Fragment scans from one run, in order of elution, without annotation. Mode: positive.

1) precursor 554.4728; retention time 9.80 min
551.8843 (999), 552.3599 (765), 551.3627 (666), 552.6335 (621), 551.6293 (540), 232.1277 (495), 283.2054 (486), 285.0605 (486), 349.0997 (450), 524.8515 (450), 288.2851 (441), 297.2265 (441), 539.4423 (423), 173.0827 (414), 377.1367 (414), 543.3696 (414), 354.2971 (405), 520.3339 (405), 551.8245 (396), 200.1167 (387), 278.1775 (387), 282.9807 (387), 488.3646 (378), 154.0478 (369), 524.3182 (369), 177.1144 (360), 226.9449 (360), 417.2337 (360)

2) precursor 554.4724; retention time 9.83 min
552.3722 (999), 518.8586 (512), 341.3438 (495), 551.3550 (478), 137.0957 (453), 175.1095 (411), 551.9028 (411), 385.2136 (386), 400.1075 (386), 117.0899 (378), 177.0028 (378), 429.2902 (378), 110.1039 (369), 552.6464 (369), 532.7491 (361), 156.9856 (353), 289.1231 (353), 305.1035 (353), 83.8926 (344), 221.1448 (344), 420.8725 (327), 551.8420 (319), 157.1030 (311), 217.1559 (302), 306.2029 (302), 147.9633 (294)

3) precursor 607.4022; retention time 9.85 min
547.2690 (999), 548.2731 (499), 460.2235 (254), 461.2336 (218), 459.2163 (127), 473.2310 (123), 575.2650 (121), 505.2259 (105), 519.2391 (96), 578.2496 (90), 487.2496 (87), 549.2749 (82), 462.2365 (81), 506.2296 (66), 520.2542 (63), 446.2061 (58), 474.2477 (56), 492.2531 (55), 447.2171 (51), 579.2971 (49), 493.2564 (49), 533.2411 (48), 200.9547 (46), 491.2368 (45), 576.3831 (45), 489.2328 (43), 431.1872 (42), 531.2249 (40)

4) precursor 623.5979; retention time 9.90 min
531.4052 (999), 621.4163 (989), 367.2890 (887), 219.1372 (857), 549.4124 (816), 226.9506 (795), 421.9048 (765), 424.9023 (765), 452.3378 (683), 372.2517 (612), 416.8797 (612), 620.3854 (612), 249.1880 (591), 508.4090 (540), 375.2141 (520), 554.3646 (520), 581.3664 (520), 617.3873 (520), 194.0762 (510), 179.1434 (500), 377.6892 (500), 231.0947 (489), 311.2910 (489), 497.3888 (489), 523.3657 (489), 115.0532 (479), 203.1118 (479), 239.1658 (479)

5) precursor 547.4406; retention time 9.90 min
545.3651 (999), 481.2591 (669), 468.3560 (660), 544.3916 (596), 511.3974 (449), 173.0878 (440), 431.1646 (440), 167.1388 (422), 247.1096 (403), 319.1418 (403), 176.1805 (394), 476.3534 (394), 503.3108 (385), 509.3607 (385), 544.4297 (385), 509.2754 (367), 286.1498 (358), 305.1420 (358), 504.7987 (358), 170.9579 (348), 545.1589 (348), 221.1302 (339), 298.3148 (339), 302.9454 (339), 377.2059 (339), 477.1617 (339), 307.3116 (321), 312.0746 (321)

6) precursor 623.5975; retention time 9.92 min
475.3424 (999), 433.3256 (500), 549.4056 (476), 531.4100 (458), 451.3380 (430), 550.4302 (425), 219.1363 (375), 476.3404 (375), 464.3360 (342), 293.1642 (333), 620.4111 (314), 621.4229 (296), 325.2343 (287), 433.3564 (287), 349.2307 (282), 516.4081 (268), 549.4609 (259), 477.2423 (254), 125.0620 (250), 237.1298 (250), 223.0997 (236), 405.2989 (236), 459.3939 (231), 533.4082 (231), 621.5068 (222), 213.1834 (217), 223.1740 (217), 233.1474 (217)

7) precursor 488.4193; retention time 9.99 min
232.1327 (999), 485.2853 (999), 375.2475 (881), 242.2061 (830), 477.3416 (830), 481.2594 (779), 441.3054 (745), 378.8141 (728), 253.1010 (711), 486.3376 (695), 203.1025 (678), 402.8499 (678), 464.2462 (678), 226.9502 (660), 410.7491 (660), 453.4018 (643), 230.1207 (626), 288.9125 (626), 485.7861 (626), 165.0480 (610), 334.8369 (610), 446.2812 (610), 485.3850 (610), 221.1146 (593)

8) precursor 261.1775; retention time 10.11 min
259.2785 (999), 208.1393 (727), 221.0289 (727), 122.9408 (636), 161.1216 (623), 174.0993 (610), 188.9833 (597), 191.1150 (584), 216.0687 (571), 224.1345 (571), 242.9842 (571), 259.2004 (545), 181.9828 (532), 169.9467 (467), 134.9392 (454), 152.9844 (454), 184.1098 (454), 204.9873 (454)

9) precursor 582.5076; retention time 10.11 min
340.3535 (999), 554.3869 (747), 579.9307 (631), 551.3360 (589), 341.3554 (558), 579.3348 (536), 155.0838 (515), 167.1049 (515), 217.0498 (515), 571.4172 (505), 379.9306 (484), 381.2468 (484), 149.1346 (473), 301.7230 (473), 304.0921 (473), 310.9040 (473), 342.3806 (473), 156.9880 (463), 376.8762 (463), 242.9470 (452), 448.8159 (452), 342.1782 (442), 580.9376 (442), 226.9459 (431), 303.1939 (431), 542.2848 (431), 211.2285 (421), 245.0235 (421)

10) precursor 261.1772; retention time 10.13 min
165.0174 (999), 175.8447 (999), 222.7572 (999), 91.9344 (934), 215.0396 (913), 237.9019 (891), 188.9806 (869), 259.0179 (847), 186.0836 (826), 98.0748 (804), 183.0987 (761), 259.1253 (652)

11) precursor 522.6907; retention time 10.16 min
520.5878 (999), 270.3205 (635), 320.8642 (593), 252.8795 (576), 194.9392 (550), 456.8333 (491), 235.1783 (449), 256.2999 (432), 342.2157 (432), 439.3182 (407), 268.9412 (390), 520.3150 (373), 250.1877 (364), 271.2568 (364), 520.1603 (356), 184.8876 (347), 253.8747 (347), 434.8996 (347), 520.2647 (347), 277.1787 (339), 389.8477 (339), 519.4752 (339), 227.8807 (322), 519.5667 (322), 391.1852 (313), 488.3283 (313), 430.2927 (305), 505.3929 (305)

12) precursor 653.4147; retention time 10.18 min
579.2582 (999), 580.2576 (532), 593.2751 (394), 535.2712 (316), 503.2415 (289), 480.2573 (283), 465.2318 (247), 651.3961 (235), 422.2271 (196), 93.0732 (183), 481.2528 (181), 479.2398 (178), 305.0963 (175), 551.2636 (168), 207.1445 (165), 537.3013 (165), 466.2303 (162), 343.1992 (156), 129.0704 (153), 509.3599 (153), 581.2516 (150), 335.1034 (147), 585.4233 (147), 326.8703 (144), 455.2267 (144), 456.0380 (144), 268.1974 (141), 621.3187 (141)

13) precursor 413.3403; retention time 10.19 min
410.4762 (999), 371.1668 (600), 411.4742 (515), 388.2189 (331), 349.1977 (319), 133.0986 (313), 302.1441 (306), 121.0988 (288), 411.2138 (282), 197.9739 (270), 143.0876 (257), 176.0561 (245), 383.3369 (245), 171.0001 (239), 301.1345 (239), 372.1206 (239), 372.1634 (233), 411.3930 (233), 155.1039 (227), 347.2629 (227), 369.0863 (227), 410.7055 (227), 396.3701 (221), 411.3083 (221), 395.3604 (214), 253.1930 (196), 381.3076 (184), 411.0869 (172)

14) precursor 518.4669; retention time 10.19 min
473.3177 (999), 361.1910 (690), 305.1285 (404), 474.3216 (402), 417.2504 (293), 362.2001 (242), 475.3153 (230), 306.1338 (128), 226.9514 (118), 231.2214 (112), 363.1968 (95), 177.0583 (93), 280.7551 (93), 304.0578 (92), 473.2651 (92), 516.3753 (92), 507.3542 (85), 185.0808 (83), 418.2606 (82), 121.0222 (80), 347.2740 (80), 232.0876 (73), 362.9489 (73), 440.5034 (73), 229.1057 (72), 249.0696 (72), 188.0464 (70), 250.0712 (70)

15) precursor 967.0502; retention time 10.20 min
494.5649 (999), 495.2997 (759), 495.5692 (482), 496.3029 (303), 496.5705 (165), 497.3106 (101), 362.9389 (75), 964.5250 (64), 430.9140 (55), 161.0309 (51), 246.8246 (49), 744.4831 (46), 363.1309 (45), 378.1567 (45), 321.8740 (44), 414.7809 (44), 439.3472 (44), 210.0504 (43), 413.2608 (42), 352.7956 (41), 418.2535 (41), 211.0379 (40), 289.1330 (40), 494.4424 (40), 179.0632 (39), 412.2152 (39), 446.9130 (39), 782.6275 (39)

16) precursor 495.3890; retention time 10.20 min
242.2827 (999), 226.9511 (973), 270.3158 (625), 288.9163 (457), 339.3754 (399), 139.1513 (355), 401.9442 (355), 473.8754 (355), 464.2596 (348), 248.8012 (316), 459.2946 (316), 442.4307 (303), 250.7166 (297), 309.1277 (290), 345.3960 (290), 223.1228 (283), 251.0728 (283), 455.9017 (283), 493.2206 (283), 493.4689 (283), 466.7242 (277), 468.9970 (277), 108.0793 (264), 264.2068 (258), 327.2156 (258), 356.8965 (258), 413.0922 (258), 436.8934 (258)

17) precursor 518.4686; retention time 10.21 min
473.3195 (999), 361.1890 (933), 305.1239 (508), 474.3227 (479), 417.2529 (197), 516.3552 (149), 270.3117 (137), 515.3469 (133), 475.3172 (130), 249.0644 (126), 363.1891 (120), 317.8944 (118), 361.2710 (108), 122.9431 (100), 226.9441 (100), 515.2061 (100), 312.8759 (97), 475.3668 (95), 454.2927 (89), 363.1117 (85), 269.8685 (83), 306.1233 (81), 307.1330 (81), 413.2637 (81), 157.1552 (79), 427.3785 (79), 452.3859 (77), 155.1880 (75)

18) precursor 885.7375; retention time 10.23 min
494.5643 (999), 495.2986 (567), 495.5662 (457), 413.2614 (225), 496.2987 (224), 496.5769 (120), 497.2977 (119), 301.1398 (96), 414.2727 (79), 226.9528 (66), 388.8506 (60), 494.3452 (59), 430.9131 (57), 135.0019 (51), 207.0988 (51), 381.2471 (51), 559.3660 (51), 288.9234 (50), 129.9832 (48), 283.0942 (47), 491.2483 (47), 512.1215 (47), 542.7586 (47), 189.0137 (46), 211.0351 (45), 158.9606 (44), 315.8861 (44), 630.4448 (44)

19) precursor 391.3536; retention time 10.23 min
149.0224 (999), 167.0334 (283), 150.0271 (89), 159.1213 (75), 157.1005 (73), 105.1023 (51), 121.9061 (50), 369.0253 (49), 295.2399 (47), 121.0419 (46), 226.9563 (46), 184.8875 (40), 279.1638 (40), 158.1023 (39), 138.0199 (39), 188.0519 (38), 158.9668 (37), 348.2910 (37), 331.2965 (36), 113.1336 (35), 303.1737 (35), 320.8600 (35), 325.1170 (35), 253.1744 (34), 389.1791 (34), 136.9302 (32), 168.0420 (32), 252.8737 (28)

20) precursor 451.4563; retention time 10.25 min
413.2642 (999), 449.3279 (228), 448.2796 (215), 414.2659 (180), 312.1238 (168), 406.8918 (168), 337.9370 (164), 181.0664 (158), 422.9438 (158), 317.9059 (155), 385.8744 (152), 421.3777 (152), 182.8973 (149), 343.1223 (149), 419.7493 (149), 449.1985 (142), 381.2830 (139), 385.3468 (139), 419.3743 (139), 127.1672 (136), 260.7897 (136), 312.9929 (133), 362.9192 (133), 430.8342 (133), 443.2527 (133), 140.9982 (130), 301.1297 (126), 448.7584 (126)

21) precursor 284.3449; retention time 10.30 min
266.2747 (999), 217.1197 (643), 97.1019 (557), 146.0645 (538), 240.1209 (528), 111.1213 (500), 148.9892 (500), 155.1636 (471), 181.1226 (471), 200.9817 (461), 165.1611 (442), 282.2958 (413), 84.9330 (403), 183.9997 (384), 123.1133 (374), 201.0410 (365), 191.1156 (355), 240.1517 (346), 244.8967 (346), 282.6896 (346), 217.0857 (336)

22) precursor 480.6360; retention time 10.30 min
310.1755 (999), 313.2639 (999), 239.2274 (880), 353.2150 (880), 181.1119 (860), 345.0456 (839), 333.2704 (819), 242.2906 (799), 441.2981 (799), 256.2615 (779), 343.2550 (779), 432.2563 (779), 462.2005 (779), 184.8862 (760), 412.8389 (760), 254.2715 (740), 394.0682 (740), 435.2986 (740), 228.2296 (719), 320.8542 (719), 346.0148 (700), 442.3055 (680)

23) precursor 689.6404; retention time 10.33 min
362.9265 (999), 226.9473 (766), 687.5164 (680), 686.4393 (595), 399.2085 (574), 413.2790 (574), 640.4182 (532), 421.3937 (521), 255.1480 (500), 339.3246 (489), 488.7667 (489), 493.2913 (489), 346.7775 (468), 319.2092 (457), 349.1609 (457), 371.1656 (457), 225.2567 (436), 323.1037 (436), 393.1322 (436), 622.4409 (436), 263.1150 (425), 349.2129 (425), 434.2775 (425), 687.4373 (425), 602.2995 (415), 200.9505 (404), 440.1406 (404), 577.9450 (404)

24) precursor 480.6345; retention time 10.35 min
372.7309 (999), 445.2607 (773), 448.2472 (746), 478.4959 (680), 478.3262 (613), 275.8877 (600), 461.3611 (560), 312.3093 (546), 242.2993 (533), 340.2594 (520), 478.5351 (520), 279.0767 (506), 330.9412 (506), 413.2539 (493), 215.9899 (480), 228.2320 (480), 463.1496 (480), 107.0823 (466), 228.2711 (466), 330.0476 (466), 462.2977 (466), 159.9690 (440), 256.2554 (440), 383.2878 (373)

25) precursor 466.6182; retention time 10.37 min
242.2793 (999), 226.9458 (487), 427.2740 (442), 463.2952 (429), 400.8091 (391), 464.3094 (352), 331.9120 (339), 188.1171 (327), 463.7838 (327), 177.1534 (295), 431.3824 (295), 421.3560 (282), 464.5253 (282), 333.8691 (269), 427.3083 (269), 384.1980 (263), 460.8951 (263), 256.2899 (250), 186.0619 (243), 408.2485 (243), 275.1707 (237), 325.1416 (237), 419.2874 (237), 265.9752 (231), 325.7843 (231), 461.1900 (231), 243.2842 (224), 352.7957 (224)

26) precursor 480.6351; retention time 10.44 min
478.7329 (999), 130.1260 (799), 461.3910 (766), 257.2657 (749), 407.1315 (749), 450.2085 (749), 451.1295 (749), 461.3482 (749), 48.9102 (733), 401.1305 (733), 398.2341 (716), 270.3106 (699), 280.7915 (699), 441.3094 (699), 478.5204 (699), 326.3449 (683), 256.2614 (666), 355.8332 (633), 364.3261 (633), 149.1298 (616), 478.4766 (616), 259.2829 (600), 265.9596 (600), 439.3217 (600), 463.2480 (600), 242.9099 (583)

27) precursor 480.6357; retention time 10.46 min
256.2636 (999), 228.2270 (809), 270.3132 (527), 383.4105 (472), 413.2620 (472), 446.2774 (445), 242.2744 (436), 264.8702 (427), 256.2947 (418), 265.9561 (409), 278.9936 (409), 329.1804 (400), 453.7497 (391), 312.3128 (354), 478.5350 (345), 284.8141 (318), 343.2172 (318), 441.3053 (318), 228.2639 (309)

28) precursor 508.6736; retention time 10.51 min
226.9521 (999), 194.1898 (606), 199.2333 (561), 414.7893 (561), 485.1278 (550), 444.4933 (527), 170.0976 (516), 158.9669 (505), 242.2811 (483), 253.8903 (483), 376.8694 (483), 438.2327 (483), 464.5348 (483), 443.3025 (472), 284.8180 (449), 408.7521 (449), 506.5439 (449), 166.0881 (438), 400.3265 (438), 437.2477 (426), 466.4928 (426), 256.2953 (415), 439.1579 (404), 387.2513 (393), 408.1971 (393), 427.2969 (393), 488.5132 (393), 371.1589 (359)

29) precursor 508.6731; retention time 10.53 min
226.9454 (999), 506.5558 (793), 467.3427 (617), 249.1210 (568), 119.0856 (529), 281.2581 (490), 491.4322 (490), 235.2050 (480), 447.8042 (480), 437.1839 (450), 213.0689 (421), 471.1060 (421), 256.2959 (401), 363.9724 (401), 441.2963 (401), 108.0832 (392), 167.9934 (392), 216.9206 (392), 252.8729 (392), 311.9432 (392), 439.1431 (392), 469.3152 (392), 483.3745 (392), 342.3067 (382), 442.3755 (382), 452.3724 (382), 475.3573 (382), 228.2617 (372)

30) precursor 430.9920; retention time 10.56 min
226.9506 (999), 158.9622 (420), 411.3553 (195), 429.3700 (164), 362.9272 (156), 383.3645 (154), 429.3092 (143), 227.9549 (126), 388.8491 (118), 412.3623 (112), 320.8565 (94), 311.2894 (88), 411.3845 (85), 135.1239 (83), 415.2511 (82), 184.9069 (80), 125.1348 (79), 145.0985 (79), 327.3011 (79), 312.2979 (75), 429.1647 (75), 394.3941 (74), 428.2252 (74), 187.1435 (72), 365.1271 (72), 386.3425 (72), 428.2810 (72), 211.1442 (71)

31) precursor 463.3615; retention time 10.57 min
461.3310 (999), 226.9447 (784), 242.2870 (746), 309.0323 (734), 184.8934 (683), 346.7945 (645), 415.1970 (594), 461.4112 (594), 158.9628 (582), 389.3358 (582), 220.9279 (556), 394.2136 (556), 426.1234 (544), 215.0865 (531), 166.0976 (518), 355.1794 (518), 294.9440 (506), 180.0012 (481), 327.9279 (481), 425.3350 (481), 461.1717 (481), 461.2866 (481), 357.1475 (455), 373.3487 (455), 219.0300 (443), 417.2717 (443), 431.1541 (443), 443.3209 (443)

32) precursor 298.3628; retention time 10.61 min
185.8886 (999), 241.0714 (999), 96.0867 (821), 109.0999 (821), 283.2684 (803), 184.8873 (785), 158.9643 (749), 252.8752 (749), 223.2361 (731), 280.3086 (731), 275.1415 (696), 123.1110 (678), 145.0176 (660), 240.2718 (660), 182.8971 (642), 294.9688 (642), 247.2392 (607)

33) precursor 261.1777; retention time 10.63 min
259.2800 (999), 167.1078 (566), 242.2625 (505), 258.2727 (474), 107.0433 (464), 218.1600 (443), 239.8863 (412), 217.8838 (402), 188.9837 (391), 258.9960 (361), 259.1136 (350)

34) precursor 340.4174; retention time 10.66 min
338.3387 (999), 255.1226 (888), 338.0982 (857), 268.2597 (777), 204.9708 (729), 189.1261 (698), 111.1191 (650), 271.1685 (571), 338.2331 (571), 301.2108 (476)

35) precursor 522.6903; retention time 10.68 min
480.5124 (999), 520.5794 (988), 456.8336 (662), 184.8885 (595), 522.6907 (522), 481.5169 (505), 270.3159 (337), 388.8854 (331), 504.3012 (331), 185.9019 (320), 226.9542 (298), 266.2875 (292), 519.8185 (286), 340.3622 (281), 386.2331 (281), 187.1059 (275), 457.3266 (264), 282.3169 (258), 268.1125 (247), 277.1651 (236), 293.1862 (236), 303.6725 (236), 127.8365 (230), 130.0670 (230), 217.0822 (230), 389.2466 (230), 400.2502 (230), 63.9867 (224)

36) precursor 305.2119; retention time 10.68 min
303.1525 (999), 303.0936 (671), 294.2549 (656), 171.1136 (641), 237.0188 (641), 149.0472 (611), 217.0617 (552), 170.9627 (522)

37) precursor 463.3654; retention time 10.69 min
226.9511 (999), 242.2813 (897), 294.9312 (852), 390.2130 (715), 461.3956 (670), 121.0199 (591), 228.9120 (591), 109.1037 (579), 401.2964 (545), 391.1374 (522), 362.9144 (511), 184.8885 (500), 210.9886 (500), 198.2314 (488), 414.7724 (477), 426.9260 (477), 325.0592 (465), 440.2400 (465), 213.0663 (454), 242.2373 (454), 158.9637 (443), 293.1709 (443), 425.3321 (443), 362.3460 (431), 461.3689 (431), 215.0404 (420), 337.2340 (420), 452.3055 (420)

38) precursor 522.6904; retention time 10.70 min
270.3101 (999), 388.8581 (691), 184.8882 (632), 480.5132 (617), 481.5285 (595), 520.5825 (529), 320.8856 (507), 253.8776 (411), 330.8472 (404), 270.9649 (389), 318.8674 (382), 293.2146 (367), 250.8805 (353), 320.8596 (353), 487.8178 (338), 505.3521 (338), 478.5353 (331), 182.8942 (308), 216.0017 (308), 362.9335 (308), 519.8239 (308), 437.2221 (301), 489.3002 (294), 520.2687 (294), 520.4730 (294), 301.3189 (287), 385.1811 (287), 186.8936 (279)

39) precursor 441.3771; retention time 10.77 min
438.5040 (999), 439.4997 (635), 226.9487 (280), 438.2353 (280), 197.1260 (276), 315.1547 (251), 380.6873 (217), 392.7721 (217), 354.2430 (213), 195.0388 (209), 439.2197 (209), 438.2750 (205), 139.0690 (196), 406.2001 (192), 158.9915 (184), 238.9065 (184), 437.8043 (184), 260.8723 (176), 264.8927 (176), 267.1225 (176), 394.3078 (176), 125.1327 (171), 247.2088 (171), 271.2365 (171), 306.8907 (171), 372.1609 (167), 406.7016 (167), 438.7834 (167)

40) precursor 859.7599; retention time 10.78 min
441.2968 (999), 442.2983 (429), 226.9499 (305), 320.8566 (175), 660.8065 (145), 438.4250 (120), 241.0522 (118), 362.9303 (111), 526.3410 (109), 838.6614 (105), 158.9656 (103), 443.2946 (103), 270.8892 (101), 244.9517 (99), 711.2123 (97), 336.9194 (95), 363.9346 (95), 220.9342 (93), 252.8731 (93), 417.3619 (93), 503.5457 (93), 488.3887 (90), 678.6462 (90), 305.0471 (88), 438.5026 (88), 635.4100 (88), 674.8456 (88), 430.9172 (86)

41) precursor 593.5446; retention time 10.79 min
379.2424 (999), 320.8613 (819), 388.8546 (783), 525.2758 (720), 519.3576 (648), 591.3649 (612), 352.8952 (594), 591.4094 (585), 456.8405 (567), 371.1524 (531), 296.3298 (522), 479.3743 (522), 173.0866 (504), 443.3089 (495), 521.3661 (495), 184.8873 (486), 493.9981 (486), 210.0928 (477), 529.0280 (468), 409.2896 (450), 380.2487 (441), 590.4117 (441), 520.3726 (432), 255.2040 (423), 389.8442 (423), 520.4077 (423), 488.8761 (414), 184.0500 (405)

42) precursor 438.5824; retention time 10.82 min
372.1654 (999), 393.2162 (966), 185.8911 (753), 282.3144 (753), 371.1672 (704), 109.1058 (671), 162.9050 (671), 334.8920 (655), 262.9048 (606), 322.8713 (606), 362.4409 (589)

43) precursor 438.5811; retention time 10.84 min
371.1628 (999), 136.0073 (847), 291.8942 (830), 322.1383 (812), 405.7278 (796), 389.9737 (779), 436.4405 (779), 424.3686 (745), 436.3574 (728), 236.0030 (711), 315.1468 (711), 406.2250 (711), 436.3075 (694), 371.9594 (677), 395.9979 (677), 346.7884 (660), 434.4182 (660), 357.1563 (643), 418.4368 (643), 304.9643 (610)

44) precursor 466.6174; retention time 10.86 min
464.3142 (999), 214.2475 (766), 163.1439 (753), 463.7793 (726), 352.8142 (623), 400.2624 (623), 433.8167 (623), 167.1437 (610), 287.3152 (584), 159.9748 (532), 369.1780 (532), 428.2908 (532), 253.8745 (519), 265.9630 (519), 419.3326 (519), 275.1611 (506), 463.0600 (506), 463.2716 (506), 464.7788 (506), 99.1143 (493), 127.1467 (493), 353.8017 (480), 179.1511 (467), 226.9472 (467), 279.8820 (467), 269.2576 (454), 273.1281 (454), 242.2749 (363)

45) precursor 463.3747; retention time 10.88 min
226.9521 (999), 419.3109 (464), 373.2692 (455), 181.0151 (437), 265.1134 (437), 223.0486 (428), 263.0501 (428), 333.1571 (401), 395.2100 (384), 245.1048 (348), 393.2166 (348), 293.1775 (339), 149.0230 (330), 352.7880 (330), 252.8893 (321), 443.3314 (321), 242.2823 (277), 461.1539 (268), 461.3550 (250)

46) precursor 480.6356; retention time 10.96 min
441.2988 (999), 442.2978 (458), 477.3206 (402), 226.9499 (393), 443.3033 (333), 311.2071 (291), 389.1340 (291), 229.2290 (264), 245.1740 (259), 478.3253 (250), 268.8503 (231), 243.2893 (222), 433.3289 (222), 441.3779 (217), 371.1570 (213), 393.3144 (213), 478.2868 (213), 478.3933 (213), 415.8932 (208), 209.0340 (199), 254.3098 (199), 352.3817 (199), 477.7817 (199), 270.0394 (194), 270.3044 (194), 333.2162 (194), 383.1041 (194), 447.0740 (194)

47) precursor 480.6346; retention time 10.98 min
441.3001 (999), 442.3113 (688), 256.2613 (422), 256.2978 (341), 257.3043 (286), 344.8766 (276), 478.7904 (261), 478.3467 (251), 226.9472 (231), 242.2773 (221), 400.6945 (211), 478.3993 (211), 174.9365 (206), 461.3851 (206), 418.3166 (201), 226.2503 (196), 232.1312 (196), 347.0606 (191), 395.6513 (191), 413.2118 (191), 439.3368 (191), 216.8577 (181), 326.3360 (181), 369.3902 (181), 410.2962 (181), 413.2644 (181), 228.2213 (176), 242.9330 (176)

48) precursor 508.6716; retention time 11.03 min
226.9501 (999), 256.2602 (858), 308.8931 (858), 506.3791 (858), 441.2891 (717), 438.3460 (646), 284.2976 (635), 505.2988 (635), 276.1520 (611), 372.1796 (611), 270.9745 (600), 477.8038 (588), 144.1343 (564), 218.2007 (564), 285.3248 (564), 468.3892 (564), 175.9581 (553), 246.0557 (553), 314.1724 (553), 469.3358 (553), 373.2573 (541), 158.9571 (529), 346.7841 (529), 471.7936 (529), 439.2292 (517), 456.1692 (517), 507.1340 (517), 161.1368 (494)

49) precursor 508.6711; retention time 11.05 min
256.2608 (999), 371.1601 (594), 270.3084 (371), 441.2975 (348), 226.9498 (308), 170.1054 (303), 491.4605 (303), 230.9282 (291), 251.1962 (291), 304.9742 (291), 188.8525 (285), 506.7100 (274), 353.6937 (263), 439.1534 (263), 205.1076 (257), 239.9173 (257), 287.3326 (257), 291.1198 (257), 324.8877 (257), 350.3669 (257), 506.5555 (251), 306.8895 (246), 442.3086 (246), 450.2476 (246), 139.0694 (240), 171.0593 (240), 277.7889 (240), 506.3378 (240)

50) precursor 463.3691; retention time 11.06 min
226.9468 (999), 460.3368 (596), 177.0903 (535), 184.8185 (515), 460.3026 (515), 242.2769 (464), 421.3611 (464), 188.0657 (444), 223.0282 (444), 156.0727 (434), 365.1441 (404), 401.3307 (384), 428.2232 (363), 185.8806 (353), 199.0958 (353), 460.4564 (353), 461.3479 (303)

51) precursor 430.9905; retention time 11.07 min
226.9499 (999), 158.9619 (253), 294.9374 (172), 320.8647 (123), 149.0174 (92), 361.1763 (65), 429.3151 (62), 279.9784 (55), 428.2166 (54), 184.8903 (53), 390.3585 (53), 428.2457 (52), 429.3744 (51), 179.1190 (50), 296.8687 (50), 428.3705 (50), 252.8670 (49), 289.0921 (46), 300.9942 (46), 362.9304 (46), 391.2869 (46), 366.1403 (45), 428.3043 (45), 429.4709 (45), 388.8540 (44), 429.2688 (44), 390.9721 (43), 415.4373 (43)

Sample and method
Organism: Cyanobacteria
MS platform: maXis
Preparation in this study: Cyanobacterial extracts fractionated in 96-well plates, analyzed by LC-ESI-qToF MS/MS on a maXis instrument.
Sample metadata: method: LC-ESI-qToF MS/MS, maXis
Title: Cyanobacteria
Accession: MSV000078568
